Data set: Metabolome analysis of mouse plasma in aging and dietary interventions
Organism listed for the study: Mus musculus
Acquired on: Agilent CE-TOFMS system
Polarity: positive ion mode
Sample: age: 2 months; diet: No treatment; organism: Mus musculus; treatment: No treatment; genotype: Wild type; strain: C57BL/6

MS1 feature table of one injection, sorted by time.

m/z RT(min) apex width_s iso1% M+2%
107.069 0.54 4.1e3 11 - -
66.160 0.55 1.3e4 7 - -
67.290 0.55 2.6e3 5 - -
429.319 0.55 2.3e3 45 - -
83.149 0.58 2.6e3 13 - -
101.013 0.59 2.4e3 9 - -
67.432 0.59 2.4e3 5 - -
67.025 0.60 3.2e3 13 - -
97.171 0.61 7.1e3 51 - -
116.986 0.61 3.8e3 7 - -
201.112 0.62 2.4e3 5 - -
97.202 0.62 2.3e3 7 - -
66.549 0.64 4.9e3 8 - -
297.239 0.65 2.8e3 6 - -
65.855 0.67 1.1e4 5 - -
66.531 0.68 4.9e3 4 - -
66.160 0.69 1.2e4 7 - -
55.037 0.69 1.0e4 23 - -
129.033 0.71 1.3e4 7 - -
153.036 0.71 6.7e3 65 - -
67.437 0.71 2.3e3 5 - -
87.080 0.72 2.6e3 17 - -
101.009 0.72 2.5e3 7 - -
64.016 0.73 2.5e3 5 - -
117.010 0.77 2.5e3 17 - -
251.073 0.78 2.6e3 27 - -
201.112 0.79 2.2e3 26 - -
162.990 0.80 3.5e3 5 - -
66.846 0.82 3.6e3 7 - -
68.076 0.82 2.6e3 9 - -
64.979 0.83 2.6e3 10 - -
385.291 0.87 2.7e3 15 - -
66.181 0.90 1.3e4 21 - -
67.451 0.90 2.3e3 7 - -
66.502 0.92 5.1e3 5 - -
311.260 0.92 4.1e3 10 - -
487.358 0.92 3.0e3 116 - -
66.446 0.93 5.4e3 8 - -
67.328 0.93 2.5e3 10 - -
67.370 0.93 2.4e3 5 - -
183.210 0.93 2.3e3 19 - -
107.072 0.94 3.5e3 25 - -
66.921 0.97 3.1e3 7 - -
64.018 0.99 2.5e3 25 - -
385.298 0.99 2.3e3 4 - -
64.975 1.00 2.7e3 5 - -
65.789 1.02 1.3e4 6 - -
87.080 1.02 2.7e3 7 - -
66.620 1.04 4.3e3 5 - -
66.936 1.07 3.2e3 6 - -
68.019 1.08 3.8e3 7 - -
267.228 1.08 2.3e3 3 - -
66.230 1.09 7.9e3 12 - -
68.072 1.09 2.6e3 7 - -
116.986 1.10 3.8e3 29 - -
67.437 1.10 2.3e3 5 - -
68.997 1.11 6.0e3 77 - -
182.033 1.11 3.0e3 56 - -
192.988 1.12 2.8e3 11 - -
66.024 1.14 8.6e3 13 - -
64.951 1.14 2.3e3 11 - -
65.981 1.15 8.9e3 6 - -
66.376 1.15 6.0e3 5 - -
164.991 1.15 3.0e3 7 - -
66.399 1.18 5.7e3 5 - -
297.238 1.19 2.6e3 13 - -
66.253 1.20 7.2e3 6 - -
66.851 1.20 3.2e3 5 - -
311.260 1.21 4.3e3 9 - -
385.298 1.21 2.3e3 5 - -
162.995 1.23 3.7e3 25 - -
107.072 1.23 3.6e3 9 - -
68.023 1.25 4.0e3 13 - -
83.149 1.25 2.5e3 25 - -
66.860 1.29 3.4e3 5 - -
67.261 1.31 2.6e3 8 - -
117.011 1.31 2.3e3 7 - -
66.531 1.32 5.3e3 4 - -
97.172 1.32 3.5e3 9 - -
311.254 1.33 5.0e3 47 - -
107.069 1.33 3.4e3 7 - -
192.988 1.33 2.6e3 11 - -
83.149 1.33 2.4e3 6 - -
385.290 1.33 2.2e3 5 - -
66.160 1.34 1.2e4 14 - -
125.043 1.35 2.3e3 5 - -
107.072 1.37 3.8e3 21 - -
101.013 1.37 2.5e3 25 - -
487.365 1.38 2.9e3 8 31 -
68.068 1.38 2.8e3 10 - -
101.009 1.38 2.8e3 40 - -
182.032 1.39 2.9e3 5 - -
87.079 1.40 2.5e3 21 - -
67.503 1.40 2.2e3 7 - -
68.017 1.41 4.1e3 16 - -
267.234 1.41 2.7e3 21 - -
66.418 1.42 5.8e3 5 - -
64.960 1.42 2.8e3 5 - -
65.808 1.49 1.2e4 6 - -
162.995 1.49 3.4e3 8 - -
297.245 1.49 2.2e3 4 - -
67.427 1.50 2.3e3 5 - -
68.023 1.51 3.9e3 8 - -
117.010 1.51 2.6e3 9 - -
64.017 1.51 2.4e3 21 - -
251.079 1.52 2.4e3 8 - -
162.991 1.53 3.5e3 6 - -
165.021 1.53 2.8e3 17 - -
385.291 1.53 2.5e3 13 - -
297.245 1.55 2.5e3 6 - -
66.733 1.58 4.0e3 7 - -
66.230 1.59 8.2e3 9 - -
182.033 1.59 2.8e3 14 - -
66.160 1.60 1.2e4 10 - -
66.446 1.61 5.3e3 6 - -
183.215 1.63 2.3e3 7 - -
66.465 1.65 5.6e3 8 - -
68.020 1.68 4.0e3 9 - -
66.898 1.69 3.2e3 5 - -
116.986 1.70 4.3e3 33 - -
66.028 1.71 8.5e3 7 - -
251.073 1.72 2.6e3 9 - -
67.380 1.72 2.4e3 7 - -
64.020 1.73 2.7e3 27 - -
66.794 1.75 3.8e3 7 - -
165.021 1.75 3.0e3 11 - -
129.032 1.79 1.3e4 13 - -
51.106 1.81 2.3e3 73 - -
66.160 1.83 1.3e4 9 - -
129.029 1.84 1.2e4 5 - -
107.072 1.85 3.6e3 7 - -
66.024 1.90 8.6e3 8 - -
66.361 1.90 6.3e3 5 - -
68.997 1.92 5.7e3 33 - -
162.990 1.92 3.7e3 7 - -
67.025 1.92 3.0e3 4 - -
101.013 1.92 2.7e3 8 - -
182.038 1.92 2.7e3 17 - -
385.290 1.92 2.5e3 62 - -
83.150 1.94 2.5e3 4 - -
117.010 1.94 2.4e3 9 - -
93.053 1.95 5.7e3 58 - -
66.484 1.97 5.1e3 7 - -
129.029 1.98 1.3e4 5 - -
311.260 1.98 4.1e3 10 - -
165.021 1.98 2.5e3 5 - -
183.215 1.98 2.3e3 7 - -
165.004 2.00 3.1e3 5 - -
64.976 2.00 2.6e3 4 - -
101.009 2.01 2.8e3 8 - -
129.033 2.02 1.3e4 6 - -
251.073 2.02 2.4e3 29 - -
67.394 2.03 2.4e3 7 - -
66.460 2.04 5.3e3 7 - -
162.995 2.04 3.4e3 23 - -
68.072 2.04 2.4e3 3 - -
66.926 2.05 3.1e3 8 - -
201.112 2.05 2.2e3 21 - -
69.000 2.07 5.2e3 10 - -
311.253 2.07 4.6e3 5 - -
66.437 2.08 5.5e3 5 - -
67.276 2.10 2.8e3 9 - -
182.033 2.10 2.8e3 11 - -
100.076 2.11 2.5e3 172 - -
66.028 2.12 8.2e3 6 - -
67.171 2.12 3.3e3 6 - -
101.009 2.13 2.7e3 18 - -
182.038 2.13 2.3e3 3 - -
107.072 2.14 3.3e3 15 - -
311.254 2.17 4.6e3 32 - -
164.991 2.17 3.5e3 10 - -
64.018 2.17 2.7e3 7 - -
107.069 2.18 3.6e3 10 - -
68.071 2.19 2.6e3 5 - -
66.390 2.20 5.9e3 3 - -
68.997 2.23 5.8e3 107 - -
66.343 2.24 6.2e3 7 - -
162.990 2.24 3.5e3 4 - -
67.446 2.27 2.2e3 4 - -
97.211 2.28 2.3e3 6 - -
97.171 2.29 3.6e3 80 - -
355.281 2.30 6.1e3 98 - -
85.027 2.31 5.5e3 366 - -
84.962 2.31 2.7e3 129 - -
64.020 2.31 2.7e3 12 - -
325.271 2.33 3.5e3 368 - -
183.215 2.34 2.3e3 11 - -
68.072 2.35 2.6e3 4 - -
66.029 2.37 8.4e3 9 - -
107.073 2.37 3.5e3 12 - -
66.983 2.37 3.0e3 7 - -
164.992 2.37 2.8e3 3 - -
65.822 2.38 1.1e4 6 - -
66.427 2.38 5.7e3 11 - -
116.996 2.38 4.5e3 21 - -
66.521 2.40 5.0e3 12 - -
66.794 2.41 3.6e3 5 - -
66.160 2.42 1.3e4 7 - -
65.799 2.42 1.2e4 7 - -
55.037 2.43 9.9e3 9 - -
